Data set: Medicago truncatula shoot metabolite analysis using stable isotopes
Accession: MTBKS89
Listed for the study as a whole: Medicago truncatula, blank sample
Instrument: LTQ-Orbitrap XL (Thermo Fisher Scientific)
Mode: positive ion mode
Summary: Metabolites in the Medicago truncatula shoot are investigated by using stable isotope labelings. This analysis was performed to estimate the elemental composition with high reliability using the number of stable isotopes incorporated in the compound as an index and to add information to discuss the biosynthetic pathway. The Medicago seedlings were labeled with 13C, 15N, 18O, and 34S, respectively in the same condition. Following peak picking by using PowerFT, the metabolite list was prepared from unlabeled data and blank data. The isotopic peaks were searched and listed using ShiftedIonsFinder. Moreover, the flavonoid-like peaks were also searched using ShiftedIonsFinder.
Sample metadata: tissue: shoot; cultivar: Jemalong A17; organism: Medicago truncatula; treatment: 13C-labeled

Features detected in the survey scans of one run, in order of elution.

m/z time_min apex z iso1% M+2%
601.331 27.27 1.6e6 - - -
600.327 27.27 1.4e6 - - -
602.334 27.27 1.3e6 1 44 4
599.324 27.27 1.0e6 - - -
598.321 27.27 6.9e5 - - -
559.186 27.30 9.4e5 - - -
558.182 27.30 9.1e5 - - -
557.179 27.30 7.7e5 - - -
560.189 27.30 7.7e5 - - -
556.176 27.30 6.7e5 - - -
1238.582 27.41 1.3e6 1 76 46
1221.555 27.41 1.2e6 1 76 43
252.217 27.41 1.1e6 1 15 -
630.255 27.41 9.5e5 2 70 -
957.470 27.41 9.3e5 1 53 14
503.338 27.41 7.7e5 1 32 -
1119.524 27.41 6.8e5 1 64 23
1089.513 27.45 1.7e6 1 56 22
825.428 27.85 1.1e6 1 46 14
1089.512 27.89 2.9e6 1 57 20
1106.539 27.89 2.5e6 1 57 21
957.470 27.89 2.0e6 1 51 16
503.337 27.89 1.3e6 1 33 -
679.370 27.89 1.2e6 1 39 8
457.332 27.89 1.2e6 1 30 6
564.234 27.89 7.2e5 2 57 -
584.747 27.89 7.0e5 2 65 -
1111.495 27.89 6.7e5 1 60 23
477.256 28.09 9.6e5 - - -
493.279 28.09 8.9e5 - - -
494.282 28.09 8.9e5 - - -
476.252 28.09 8.4e5 - - -
1089.549 28.09 7.0e5 1 54 22
478.259 28.09 7.0e5 1 7 -
595.393 28.16 1.3e6 - - -
596.396 28.16 1.3e6 - - -
597.399 28.16 1.1e6 - - -
594.389 28.16 1.0e6 - - -
598.403 28.16 7.0e5 1 47 13
593.386 28.16 7.0e5 - - -
679.370 28.20 4.7e6 1 40 8
503.338 28.20 4.6e6 1 33 6
957.470 28.20 4.6e6 1 52 16
457.332 28.20 4.6e6 1 31 5
825.428 28.20 3.0e6 1 45 12
979.452 28.20 1.3e6 1 48 16
811.412 28.20 1.2e6 1 42 11
661.359 28.20 1.2e6 1 41 8
498.213 28.20 9.9e5 2 54 -
615.354 28.20 8.6e5 1 33 9
974.497 28.24 4.4e6 1 51 17
518.726 28.24 7.1e5 2 57 -
973.502 28.34 1.1e6 - - -
985.465 28.46 1.7e6 1 68 50
1002.492 28.46 7.7e5 1 67 45
959.523 28.50 7.2e5 1 51 -
476.281 28.87 8.7e5 - - -
449.253 28.89 1.3e7 - - -
448.249 28.89 1.2e7 - - -
450.256 28.89 1.1e7 - - -
447.246 28.89 8.7e6 - - -
451.259 28.89 6.5e6 1 8 2
446.243 28.89 6.0e6 - - -
445.240 28.89 3.9e6 - - -
454.208 28.89 3.3e6 - - -
453.205 28.89 3.0e6 - - -
455.212 28.89 2.9e6 - - -
452.202 28.89 2.4e6 - - -
444.236 28.89 2.1e6 - - -
451.199 28.89 1.8e6 - - -
456.215 28.89 1.6e6 1 8 -
879.469 28.89 1.3e6 - - -
880.472 28.89 1.2e6 1 78 52
878.465 28.89 1.2e6 - - -
477.284 28.89 1.0e6 - - -
877.462 28.89 9.9e5 - - -
443.233 28.89 9.7e5 - - -
177.149 28.89 9.4e5 1 10 -
358.153 28.89 8.8e5 - - -
478.288 28.89 8.4e5 - - -
876.459 28.89 8.1e5 - - -
256.085 28.89 7.6e5 - - -
357.150 28.89 7.3e5 - - -
359.156 28.89 7.1e5 - - -
861.439 28.89 6.7e5 - - -
171.149 29.77 7.5e5 - - -
171.149 29.89 2.2e6 1 10 -
959.522 30.33 3.8e6 1 52 17
477.284 31.31 1.8e6 - - -
478.287 31.31 1.6e6 - - -
476.281 31.31 1.4e6 - - -
505.315 31.31 1.1e6 - - -
506.319 31.31 1.0e6 - - -
475.277 31.31 9.9e5 - - -
479.291 31.31 9.3e5 1 9 1
504.312 31.31 8.7e5 - - -
477.284 31.63 3.8e6 - - -
478.287 31.63 3.6e6 - - -
476.281 31.63 3.0e6 - - -
505.315 31.63 2.6e6 - - -
506.319 31.63 2.5e6 - - -
479.291 31.63 2.2e6 1 9 2
504.312 31.63 2.1e6 - - -
475.277 31.63 2.1e6 - - -
507.322 31.63 1.5e6 1 11 2
503.309 31.63 1.4e6 - - -
474.274 31.63 1.3e6 - - -
482.239 31.63 9.3e5 - - -
483.243 31.63 8.8e5 - - -
502.305 31.63 8.6e5 - - -
473.271 31.63 8.4e5 - - -
481.236 31.63 7.1e5 - - -
518.319 31.92 7.2e5 - - -
517.315 31.92 7.1e5 - - -
519.331 32.45 7.2e6 - - -
520.334 32.45 6.8e6 - - -
491.300 32.45 6.7e6 - - -
492.303 32.45 6.3e6 - - -
518.328 32.45 5.9e6 - - -
490.297 32.45 5.4e6 - - -
521.338 32.45 3.9e6 1 15 2
493.306 32.45 3.7e6 1 12 2
517.324 32.45 3.6e6 - - -
489.293 32.45 3.4e6 - - -
516.321 32.45 2.0e6 - - -
488.290 32.45 1.8e6 - - -
496.255 32.45 1.7e6 - - -
497.259 32.45 1.5e6 - - -
495.252 32.45 1.4e6 - - -
487.287 32.45 9.9e5 - - -
515.318 32.45 9.7e5 - - -
498.262 32.45 8.6e5 1 10 2
964.566 32.45 8.2e5 1 89 69
963.563 32.45 7.4e5 - - -
494.249 32.48 8.3e5 - - -
624.382 33.07 1.7e6 - - -
625.385 33.07 1.6e6 1 18 2
623.379 33.07 1.4e6 - - -
596.351 33.07 1.2e6 - - -
597.354 33.07 1.1e6 1 17 2
595.347 33.07 1.0e6 - - -
622.375 33.07 8.6e5 - - -
519.331 33.34 9.9e5 - - -
520.334 33.34 9.3e5 1 55 7
518.328 33.34 7.4e5 - - -
491.300 33.34 7.3e5 - - -
492.303 33.34 6.8e5 - - -
1087.700 33.49 1.1e6 1 107 -
1086.697 33.49 9.8e5 - - -
1085.694 33.49 7.3e5 - - -
984.665 33.77 2.1e6 1 96 77
983.662 33.77 2.0e6 - - -
943.527 33.77 2.0e6 1 54 17
982.658 33.77 1.8e6 - - -
981.655 33.77 1.4e6 - - -
980.652 33.77 1.0e6 - - -
979.649 33.77 7.2e5 - - -
199.181 35.67 2.3e6 1 12 -
1114.709 36.08 5.9e6 1 105 100
1113.706 36.08 5.0e6 - - -
1112.703 36.08 4.0e6 - - -
1111.699 36.08 3.3e6 - - -
1110.696 36.08 2.3e6 - - -
1109.693 36.08 1.5e6 - - -
1108.690 36.08 1.0e6 - - -
1069.559 36.08 9.1e5 1 64 23
1107.687 36.08 6.8e5 - - -
294.264 36.76 3.6e6 1 15 2
249.206 36.79 9.1e5 1 13 -
432.239 36.86 2.4e7 1 26 4
409.163 36.86 1.7e6 1 23 3
460.270 36.86 7.2e5 1 30 3
387.181 36.89 6.1e6 1 25 2
404.208 36.89 4.5e6 1 25 2
795.337 36.89 6.7e5 1 52 12
1203.720 37.43 1.5e6 1 104 101
1201.714 37.43 1.0e6 1 118 -
1200.711 37.43 7.1e5 - - -
736.493 41.41 8.0e5 - - -
440.410 41.47 7.0e5 1 29 -
374.363 41.56 8.3e5 1 22 -
468.442 44.33 1.2e6 1 30 4
338.342 46.24 4.1e6 1 24 3
758.571 46.97 5.4e6 1 49 -
782.571 46.97 3.9e6 1 48 7
646.595 46.97 2.1e6 - - -
647.598 46.97 2.1e6 - - -
645.591 46.97 2.0e6 - - -
648.601 46.97 1.6e6 1 66 34
643.585 46.97 1.3e6 - - -
997.761 46.97 1.2e6 1 100 87
995.754 46.97 9.5e5 - - -
994.751 46.97 7.6e5 - - -
996.758 47.00 1.1e6 - - -
644.588 47.11 1.6e6 - - -
642.581 47.13 8.8e5 - - -
542.276 48.31 1.4e6 1 32 5
284.295 48.83 7.9e5 1 20 -
310.311 49.28 8.3e5 1 21 2
534.286 49.40 2.3e6 1 35 5
